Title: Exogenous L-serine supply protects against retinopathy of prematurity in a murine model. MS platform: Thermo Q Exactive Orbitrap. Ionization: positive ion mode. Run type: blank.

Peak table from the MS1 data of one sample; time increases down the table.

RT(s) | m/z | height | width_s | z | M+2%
891 | 105.9536 | 4.1e4 | 12 | - | -
891 | 601.1939 | 9.4e3 | 36 | - | -
891 | 750.5609 | 8.6e3 | 152 | - | -
891 | 227.1132 | 6.3e3 | 22 | - | -
891 | 316.2838 | 6.1e3 | 74 | - | -
891 | 78.9847 | 5.7e3 | 48 | - | -
893 | 226.1294 | 7.3e3 | 176 | - | -
894 | 158.1648 | 1.0e4 | 156 | - | -
896 | 236.9275 | 6.0e3 | 26 | - | -
898 | 103.0869 | 1.8e4 | 25 | - | -
898 | 145.0969 | 8.2e3 | 50 | - | -
898 | 311.2614 | 5.8e3 | 38 | - | -
902 | 320.2423 | 6.9e3 | 74 | - | -
902 | 239.9967 | 6.5e3 | 90 | - | -
902 | 142.0861 | 6.1e3 | 65 | - | -
904 | 152.1066 | 6.1e3 | 34 | - | -
904 | 141.0656 | 6.0e3 | 43 | - | -
905 | 314.2681 | 5.9e3 | 45 | - | -
905 | 225.0415 | 5.8e3 | 18 | - | -
907 | 331.0630 | 7.8e3 | 178 | - | -
907 | 153.0906 | 5.9e3 | 21 | - | -
908 | 241.0308 | 1.4e4 | 169 | - | -
909 | 144.9509 | 2.2e4 | 41 | - | -
911 | 299.2571 | 6.4e3 | 10 | - | -
911 | 227.1132 | 5.9e3 | 28 | - | -
912 | 122.0080 | 6.6e3 | 95 | - | -
912 | 147.0549 | 5.9e3 | 14 | - | -
912 | 231.0653 | 5.9e3 | 48 | - | -
913 | 256.9480 | 3.1e4 | 17 | - | -
913 | 261.9034 | 1.9e4 | 19 | - | -
913 | 283.8853 | 9.9e3 | 19 | - | -
913 | 239.9215 | 6.8e3 | 5 | - | -
915 | 164.0665 | 5.9e3 | 84 | - | -
916 | 179.9774 | 7.0e3 | 32 | - | -
916 | 72.0450 | 6.7e3 | 164 | - | -
916 | 279.1007 | 5.8e3 | 18 | - | -
918 | 107.0898 | 6.9e3 | 28 | - | -
919 | 84.6663 | 6.6e3 | 47 | - | -
920 | 146.9485 | 1.1e4 | 26 | - | -
920 | 212.1638 | 7.5e3 | 46 | - | -
920 | 74.0857 | 7.4e3 | 22 | - | -
920 | 353.9352 | 6.8e3 | 21 | - | -
920 | 140.0210 | 6.2e3 | 51 | - | -
920 | 180.9034 | 6.1e3 | 43 | - | -
922 | 190.0503 | 2.1e4 | 187 | - | -
922 | 145.1332 | 8.5e3 | 291 | - | -
923 | 200.0731 | 6.1e3 | 61 | - | -
926 | 229.1904 | 7.7e3 | 19 | - | -
926 | 75.0558 | 6.9e3 | 55 | - | -
926 | 203.1385 | 6.1e3 | 22 | - | -
926 | 150.0263 | 6.0e3 | 15 | - | -
926 | 134.1174 | 5.8e3 | 30 | - | -
927 | 288.2750 | 9.0e3 | 152 | - | -
927 | 175.1436 | 6.0e3 | 25 | - | -
927 | 313.2841 | 5.5e3 | 15 | - | -
929 | 146.1649 | 1.2e4 | 183 | - | -
929 | 169.1331 | 7.8e3 | 304 | - | -
929 | 213.0727 | 6.2e3 | 14 | - | -
929 | 195.0871 | 5.6e3 | 22 | - | -
930 | 105.9536 | 4.5e4 | 39 | - | -
930 | 144.9273 | 3.0e4 | 163 | - | -
930 | 137.9836 | 1.4e4 | 157 | - | -
930 | 226.0911 | 8.3e3 | 201 | - | -
930 | 171.9589 | 6.9e3 | 113 | - | -
930 | 264.9539 | 6.6e3 | 14 | - | -
930 | 251.0314 | 6.0e3 | 26 | - | -
931 | 316.9779 | 2.8e4 | 160 | - | -
931 | 164.9201 | 8.2e3 | 11 | - | -
931 | 98.0604 | 6.5e3 | 79 | - | -
933 | 194.1017 | 5.7e3 | 14 | - | -
934 | 304.1607 | 6.3e3 | 13 | - | -
936 | 118.1227 | 7.5e3 | 51 | - | -
936 | 279.2310 | 5.7e3 | 32 | - | -
937 | 229.1429 | 6.5e3 | 26 | - | -
937 | 259.1896 | 6.2e3 | 54 | - | -
937 | 210.0966 | 5.8e3 | 39 | - | -
937 | 156.1016 | 5.5e3 | 11 | - | -
938 | 276.0706 | 1.8e4 | 7 | - | -
938 | 126.1277 | 1.7e4 | 176 | - | -
938 | 73.0654 | 1.0e4 | 28 | - | -
938 | 120.0656 | 6.1e3 | 11 | - | -
938 | 204.0431 | 5.6e3 | 59 | - | -
940 | 366.0398 | 4.1e4 | 10 | - | -
940 | 367.1337 | 3.5e4 | 8 | - | -
940 | 194.0442 | 2.0e4 | 8 | - | -
940 | 212.0548 | 1.7e4 | 7 | - | -
940 | 388.0216 | 1.3e4 | 8 | - | -
940 | 286.0548 | 1.2e4 | 7 | - | -
940 | 258.0601 | 1.1e4 | 8 | - | -
940 | 422.0350 | 7.6e3 | 6 | - | -
940 | 113.0540 | 6.3e3 | 55 | - | -
940 | 423.0315 | 6.2e3 | 5 | - | -
940 | 293.0624 | 6.0e3 | 19 | - | -
940 | 164.1359 | 5.5e3 | 39 | - | -
941 | 401.0493 | 1.1e4 | 7 | - | -
941 | 222.0242 | 7.2e3 | 37 | - | -
941 | 190.1262 | 6.0e3 | 39 | - | -
943 | 242.1047 | 5.8e3 | 57 | - | -
944 | 709.9329 | 1.3e4 | 23 | - | -
944 | 84.6663 | 6.9e3 | 28 | - | -
944 | 224.9875 | 5.6e3 | 39 | - | -
945 | 282.0469 | 1.8e4 | 117 | - | -
945 | 365.0476 | 1.1e4 | 176 | - | -
945 | 710.2200 | 8.2e3 | 35 | - | -
945 | 316.2837 | 6.0e3 | 26 | - | -
947 | 74.1085 | 9.5e3 | 52 | - | -
947 | 116.0819 | 8.3e3 | 190 | - | -
947 | 251.0314 | 7.8e3 | 8 | - | -
949 | 105.9536 | 4.0e4 | 15 | - | -
949 | 144.9499 | 2.7e4 | 19 | - | -
949 | 146.9474 | 1.3e4 | 106 | - | -
949 | 227.1132 | 7.3e3 | 36 | - | -
949 | 224.0479 | 7.2e3 | 91 | - | -
949 | 114.1127 | 6.8e3 | 70 | - | -
949 | 94.0655 | 6.0e3 | 26 | - | -
949 | 164.9201 | 5.9e3 | 29 | - | -
949 | 134.1174 | 5.8e3 | 59 | - | -
951 | 164.9951 | 6.7e3 | 114 | - | -
951 | 240.9176 | 5.6e3 | 12 | - | -
954 | 710.0757 | 1.1e4 | 36 | - | -
954 | 285.0070 | 8.3e3 | 149 | - | -
955 | 145.0136 | 2.7e4 | 10 | - | -
955 | 212.0942 | 9.6e3 | 172 | - | -
955 | 278.9744 | 7.1e3 | 40 | - | -
955 | 225.1954 | 7.0e3 | 144 | - | -
955 | 124.1120 | 6.7e3 | 61 | - | -
955 | 259.1222 | 6.6e3 | 61 | - | -
955 | 353.9352 | 6.1e3 | 25 | - | -
955 | 184.1803 | 5.8e3 | 23 | - | -
956 | 349.0736 | 3.9e4 | 175 | - | -
956 | 283.0443 | 1.1e4 | 83 | - | -
956 | 188.1752 | 8.0e3 | 222 | - | -
956 | 750.5608 | 7.6e3 | 19 | - | -
956 | 212.1639 | 5.6e3 | 23 | - | -
958 | 104.0371 | 8.1e3 | 90 | - | -
958 | 142.0860 | 5.5e3 | 12 | - | -
959 | 240.0040 | 9.5e3 | 152 | - | -
959 | 709.7895 | 8.3e3 | 19 | - | -
959 | 161.0237 | 6.3e3 | 90 | - | -
959 | 382.3152 | 5.9e3 | 25 | - | -
959 | 78.3570 | 5.9e3 | 10 | - | -
960 | 231.0653 | 6.7e3 | 54 | - | -
960 | 433.3304 | 6.4e3 | 122 | - | -
962 | 105.9536 | 4.1e4 | 7 | - | -
962 | 235.0602 | 3.6e4 | 182 | - | -
962 | 146.9483 | 1.2e4 | 47 | - | -
962 | 277.9815 | 1.0e4 | 106 | - | -
962 | 96.0115 | 8.4e3 | 88 | - | -
962 | 371.1618 | 8.0e3 | 117 | - | -
962 | 243.2060 | 6.2e3 | 15 | - | -
962 | 75.0559 | 5.9e3 | 8 | - | -
962 | 400.8868 | 5.7e3 | 25 | - | -
963 | 294.9717 | 1.2e4 | 102 | - | -
963 | 187.1436 | 8.1e3 | 37 | - | -
963 | 122.0080 | 6.8e3 | 47 | - | -
965 | 143.1541 | 1.0e4 | 180 | - | -
966 | 99.0808 | 6.1e3 | 51 | - | -
966 | 191.1102 | 6.1e3 | 27 | - | -
967 | 254.9745 | 2.9e4 | 127 | - | -
967 | 74.0856 | 9.2e3 | 26 | - | -
967 | 332.9517 | 7.4e3 | 140 | - | -
967 | 78.3564 | 7.0e3 | 68 | - | -
967 | 318.9379 | 6.9e3 | 70 | - | -
967 | 229.1428 | 6.7e3 | 71 | - | -
967 | 88.4573 | 5.7e3 | 78 | - | -
967 | 313.2840 | 5.5e3 | 14 | - | -
969 | 285.1468 | 1.0e4 | 176 | - | -
969 | 202.9209 | 1.0e4 | 81 | - | -
969 | 264.9539 | 6.9e3 | 48 | - | -
969 | 382.8758 | 5.7e3 | 19 | - | -
970 | 278.9023 | 2.1e4 | 125 | - | -
970 | 220.9902 | 1.4e4 | 88 | - | -
970 | 279.0109 | 1.4e4 | 116 | - | -
970 | 235.1686 | 6.2e3 | 73 | - | -
971 | 230.0530 | 2.9e4 | 150 | - | -
971 | 240.9974 | 1.7e4 | 157 | - | -
971 | 203.0520 | 1.2e4 | 142 | - | -
971 | 97.0400 | 8.0e3 | 155 | - | -
971 | 357.1461 | 7.3e3 | 145 | - | -
971 | 320.2424 | 5.7e3 | 22 | - | -
973 | 253.9452 | 1.6e4 | 109 | - | -
974 | 396.9151 | 1.4e4 | 127 | - | -
974 | 196.9539 | 9.1e3 | 96 | - | -
974 | 352.9081 | 8.8e3 | 107 | - | -
974 | 251.0314 | 6.3e3 | 32 | - | -
976 | 73.0847 | 9.3e3 | 182 | - | -
976 | 156.1016 | 6.2e3 | 30 | - | -
976 | 198.1846 | 5.5e3 | 10 | - | -
977 | 78.9562 | 9.9e3 | 190 | - | -
977 | 316.2838 | 7.1e3 | 78 | - | -
977 | 138.0911 | 6.7e3 | 155 | - | -
980 | 147.1125 | 9.2e3 | 211 | - | -
980 | 75.0558 | 7.0e3 | 12 | - | -
980 | 240.9176 | 6.8e3 | 32 | - | -
980 | 194.1018 | 5.8e3 | 52 | - | -
980 | 309.2264 | 5.7e3 | 18 | - | -
981 | 297.0215 | 3.5e4 | 171 | - | -
981 | 218.9358 | 1.4e4 | 161 | - | -
981 | 257.9544 | 1.1e4 | 74 | - | -
981 | 248.1113 | 1.1e4 | 69 | - | -
981 | 299.9635 | 9.0e3 | 103 | - | -
981 | 266.0739 | 6.1e3 | 19 | - | -
981 | 287.2361 | 5.6e3 | 19 | - | -
981 | 198.9704 | 5.5e3 | 21 | - | -
982 | 240.0002 | 2.7e4 | 127 | - | -
982 | 277.0886 | 2.5e4 | 178 | - | -
982 | 162.9287 | 1.5e4 | 124 | - | -
982 | 274.9309 | 1.2e4 | 74 | - | -
982 | 323.0006 | 1.0e4 | 165 | - | -
982 | 111.0806 | 7.0e3 | 101 | - | -
982 | 164.9201 | 6.9e3 | 11 | - | -
982 | 264.0852 | 6.6e3 | 62 | - | -
982 | 140.0816 | 5.7e3 | 33 | - | -
982 | 314.2681 | 5.5e3 | 16 | - | -
984 | 175.1186 | 4.5e4 | 190 | - | -
984 | 307.0267 | 3.1e4 | 178 | - | -
984 | 242.9721 | 1.9e4 | 139 | - | -
984 | 231.0465 | 1.3e4 | 142 | - | -
984 | 274.8930 | 1.0e4 | 54 | - | -
985 | 75.0761 | 2.9e4 | 20 | - | -
985 | 112.0871 | 2.5e4 | 27 | - | -
985 | 230.0492 | 1.9e4 | 134 | - | -
985 | 105.1025 | 1.2e4 | 167 | - | -
985 | 208.9902 | 9.9e3 | 73 | - | -
985 | 152.0914 | 9.2e3 | 163 | - | -
985 | 136.9496 | 8.8e3 | 168 | - | -
985 | 264.0365 | 7.7e3 | 99 | - | -
985 | 177.0573 | 6.7e3 | 89 | - | -
985 | 300.8843 | 5.9e3 | 11 | - | -
985 | 474.8926 | 5.6e3 | 33 | - | -
986 | 245.0235 | 2.9e4 | 157 | - | -
986 | 144.9505 | 2.7e4 | 26 | - | -
986 | 96.9577 | 2.4e4 | 173 | - | -
986 | 120.0948 | 1.1e4 | 25 | - | -
986 | 279.2311 | 5.7e3 | 26 | - | -
986 | 242.9067 | 5.6e3 | 15 | - | -
988 | 359.0246 | 1.1e4 | 67 | - | -
988 | 282.0511 | 1.1e4 | 27 | - | -
988 | 391.9596 | 1.0e4 | 178 | - | -
988 | 286.0410 | 9.4e3 | 175 | - | -
988 | 132.0474 | 7.5e3 | 73 | - | -
988 | 130.9327 | 7.3e3 | 131 | - | -
988 | 142.0861 | 6.9e3 | 64 | - | -
988 | 148.0964 | 5.9e3 | 56 | - | -
989 | 89.1078 | 3.2e4 | 186 | - | -
989 | 275.9271 | 1.5e4 | 132 | - | -
989 | 140.9588 | 9.7e3 | 149 | - | -
989 | 177.1269 | 8.3e3 | 505 | - | -
989 | 379.2370 | 7.4e3 | 10 | - | -
989 | 84.6659 | 6.8e3 | 70 | - | -
991 | 183.1011 | 5.5e3 | 27 | - | -
992 | 74.1088 | 9.0e3 | 8 | - | -
992 | 203.1385 | 7.5e3 | 11 | - | -
993 | 210.0966 | 9.8e3 | 56 | - | -
993 | 159.0468 | 7.7e3 | 79 | - | -
993 | 122.9695 | 6.2e3 | 14 | - | -
993 | 206.1018 | 5.8e3 | 18 | - | -
995 | 306.8511 | 4.2e4 | 60 | - | -
995 | 172.0420 | 9.8e3 | 474 | - | -
995 | 224.0479 | 7.8e3 | 205 | - | -
995 | 160.1441 | 7.6e3 | 23 | - | -
995 | 258.9749 | 7.2e3 | 98 | - | -
995 | 175.9716 | 6.6e3 | 52 | - | -
995 | 153.0906 | 5.8e3 | 16 | - | -
996 | 145.0135 | 2.9e4 | 28 | - | -
996 | 179.9774 | 7.1e3 | 114 | - | -
996 | 74.0857 | 7.1e3 | 8 | - | -
996 | 156.1015 | 6.4e3 | 64 | - | -
996 | 303.1178 | 6.1e3 | 31 | - | -
996 | 191.1101 | 6.0e3 | 35 | - | -
997 | 285.9632 | 1.8e4 | 22 | - | -
997 | 540.7318 | 8.8e3 | 21 | - | -
997 | 112.0758 | 7.4e3 | 317 | - | -
997 | 204.0860 | 7.3e3 | 17 | - | -
997 | 399.3460 | 7.0e3 | 144 | - | -
997 | 356.8384 | 7.0e3 | 23 | - | -
997 | 320.2422 | 6.4e3 | 24 | - | -
997 | 304.2474 | 6.4e3 | 61 | - | -
997 | 303.9014 | 6.3e3 | 15 | - | -
999 | 279.9139 | 3.8e4 | 27 | - | -
999 | 502.7862 | 3.7e4 | 16 | - | -
999 | 754.7550 | 2.2e4 | 9 | - | -
999 | 535.7769 | 1.9e4 | 15 | - | -
999 | 776.7375 | 1.8e4 | 8 | - | -
999 | 296.0448 | 9.7e3 | 97 | - | -
999 | 759.7110 | 9.1e3 | 8 | - | -
999 | 195.0871 | 7.8e3 | 42 | - | -
999 | 276.1069 | 7.0e3 | 101 | - | -
999 | 547.8438 | 6.1e3 | 7 | - | -
999 | 171.0993 | 5.9e3 | 54 | - | -
999 | 542.8885 | 5.8e3 | 12 | - | -
999 | 235.1686 | 5.7e3 | 7 | - | -
999 | 135.1166 | 5.5e3 | 8 | - | -
1000 | 360.9052 | 4.3e4 | 27 | - | -
1000 | 359.9454 | 1.5e4 | 22 | - | -
1000 | 337.8893 | 1.2e4 | 26 | - | -
1000 | 781.6931 | 1.0e4 | 12 | - | -
1000 | 540.7430 | 9.0e3 | 15 | - | -
1000 | 224.9874 | 8.1e3 | 48 | - | -
1000 | 420.3180 | 7.3e3 | 194 | - | -
1000 | 78.3566 | 7.1e3 | 50 | - | -
1000 | 265.0027 | 5.5e3 | 34 | - | -
1001 | 257.8555 | 2.0e4 | 8 | - | -
1001 | 179.0632 | 6.2e3 | 49 | - | -
1003 | 307.9451 | 2.5e4 | 27 | - | -
1003 | 325.8958 | 1.1e4 | 31 | - | -
1003 | 258.9290 | 1.0e4 | 19 | - | -
1003 | 452.8175 | 7.2e3 | 23 | - | -
1003 | 187.1437 | 6.5e3 | 15 | - | -
1003 | 165.0595 | 5.8e3 | 86 | - | -
1004 | 546.7502 | 1.9e4 | 27 | - | -
1004 | 362.8464 | 1.8e4 | 33 | - | -
1004 | 156.9613 | 1.1e4 | 346 | - | -
1004 | 388.3410 | 9.8e3 | 64 | - | -
1004 | 279.1007 | 6.6e3 | 52 | - | -
1004 | 99.0807 | 6.1e3 | 20 | - | -
1004 | 179.1062 | 5.9e3 | 8 | - | -
1005 | 372.1496 | 1.7e4 | 70 | - | -
1005 | 164.9826 | 5.8e3 | 70 | - | -
1005 | 278.8521 | 5.7e3 | 16 | - | -
1007 | 341.8606 | 2.2e4 | 30 | - | -
1007 | 257.9542 | 1.2e4 | 84 | - | -
1007 | 225.0414 | 1.0e4 | 147 | - | -
1007 | 191.0729 | 9.9e3 | 83 | - | -
1007 | 292.1202 | 6.8e3 | 68 | - | -
1007 | 287.2361 | 6.8e3 | 37 | - | -
1007 | 363.8426 | 6.7e3 | 24 | - | -
1007 | 135.1014 | 6.2e3 | 9 | - | -
1007 | 259.1895 | 6.0e3 | 41 | - | -
1008 | 364.9009 | 7.5e3 | 33 | - | -
1008 | 328.8331 | 6.6e3 | 83 | - | -
1008 | 280.8593 | 6.2e3 | 15 | - | -
1008 | 330.1026 | 5.9e3 | 22 | - | -
1008 | 206.1018 | 5.8e3 | 8 | - | -
1009 | 264.8916 | 1.3e4 | 22 | - | -
1009 | 112.0395 | 6.8e3 | 88 | - | -
1009 | 354.1388 | 5.8e3 | 20 | - | -
1009 | 147.0760 | 5.6e3 | 38 | - | -
1011 | 286.1129 | 1.5e4 | 23 | - | -
1011 | 382.8872 | 8.8e3 | 27 | - | -
1011 | 442.8783 | 7.8e3 | 22 | - | -
1011 | 72.0450 | 6.4e3 | 27 | - | -
1011 | 278.9743 | 6.4e3 | 39 | - | -
1011 | 107.0857 | 6.1e3 | 46 | - | -
1012 | 322.8251 | 1.8e4 | 63 | - | -
1012 | 258.1093 | 8.3e3 | 34 | - | -
1012 | 347.1440 | 8.2e3 | 26 | - | -
1014 | 148.0600 | 3.4e4 | 37 | - | -
1014 | 304.1234 | 2.7e4 | 20 | - | -
1014 | 199.9847 | 1.6e4 | 327 | - | -
1014 | 120.0656 | 9.9e3 | 44 | - | -
1014 | 131.1177 | 8.7e3 | 150 | - | -
1014 | 113.0540 | 5.9e3 | 70 | - | -
1015 | 198.9874 | 2.1e4 | 353 | - | -
1015 | 190.1261 | 1.1e4 | 35 | - | -
1015 | 109.0762 | 7.2e3 | 89 | - | -
1015 | 137.0456 | 6.6e3 | 37 | - | -
1015 | 274.2732 | 6.4e3 | 187 | - | -
1015 | 212.1638 | 6.0e3 | 26 | - | -
1016 | 145.0133 | 2.6e4 | 11 | - | -
1016 | 217.1541 | 1.8e4 | 53 | - | -
1016 | 166.0858 | 1.0e4 | 110 | - | -
1016 | 203.1385 | 8.7e3 | 73 | - | -
1016 | 185.1168 | 7.8e3 | 79 | - | -
1016 | 314.2679 | 5.6e3 | 15 | - | -
1018 | 215.0156 | 1.2e4 | 30 | - | -
1018 | 222.0243 | 7.4e3 | 59 | - | -
1018 | 243.2060 | 7.1e3 | 74 | - | -
1018 | 204.0432 | 6.7e3 | 67 | - | -
1018 | 132.0653 | 5.5e3 | 18 | - | -
1019 | 110.0602 | 6.5e3 | 64 | - | -
1019 | 227.1132 | 6.0e3 | 106 | - | -
1022 | 188.1752 | 8.4e3 | 336 | - | -
1023 | 175.1436 | 7.3e3 | 27 | - | -
1025 | 74.1088 | 8.2e3 | 36 | - | -
1026 | 336.9141 | 3.7e4 | 14 | - | -
1026 | 341.8696 | 1.3e4 | 14 | - | -
1026 | 363.8514 | 9.1e3 | 10 | - | -
1026 | 433.3303 | 7.4e3 | 63 | - | -
1027 | 319.8875 | 1.2e4 | 17 | - | -
1027 | 124.1120 | 7.2e3 | 67 | - | -
1029 | 174.1597 | 1.8e4 | 99 | - | -
1029 | 382.3152 | 8.1e3 | 121 | - | -
1029 | 242.1046 | 5.8e3 | 27 | - | -
1030 | 146.9474 | 1.3e4 | 90 | - | -
1030 | 74.0854 | 1.0e4 | 177 | - | -
1030 | 184.0600 | 7.8e3 | 429 | - | -
1030 | 314.2680 | 5.9e3 | 10 | - | -
1031 | 117.1023 | 2.2e4 | 231 | - | -
1031 | 195.0871 | 6.2e3 | 25 | - | -
1031 | 183.1011 | 6.1e3 | 17 | - | -
1033 | 112.0951 | 6.2e3 | 18 | - | -
1033 | 206.0242 | 5.9e3 | 12 | - | -
1034 | 192.1589 | 6.6e3 | 55 | - | -
1036 | 81.0704 | 7.9e3 | 316 | - | -
1036 | 84.6648 | 6.6e3 | 29 | - | -
1036 | 464.3725 | 5.8e3 | 17 | - | -
1037 | 105.0742 | 6.7e3 | 44 | - | -
1037 | 300.8842 | 6.3e3 | 52 | - | -
1040 | 145.0138 | 2.7e4 | 21 | - | -
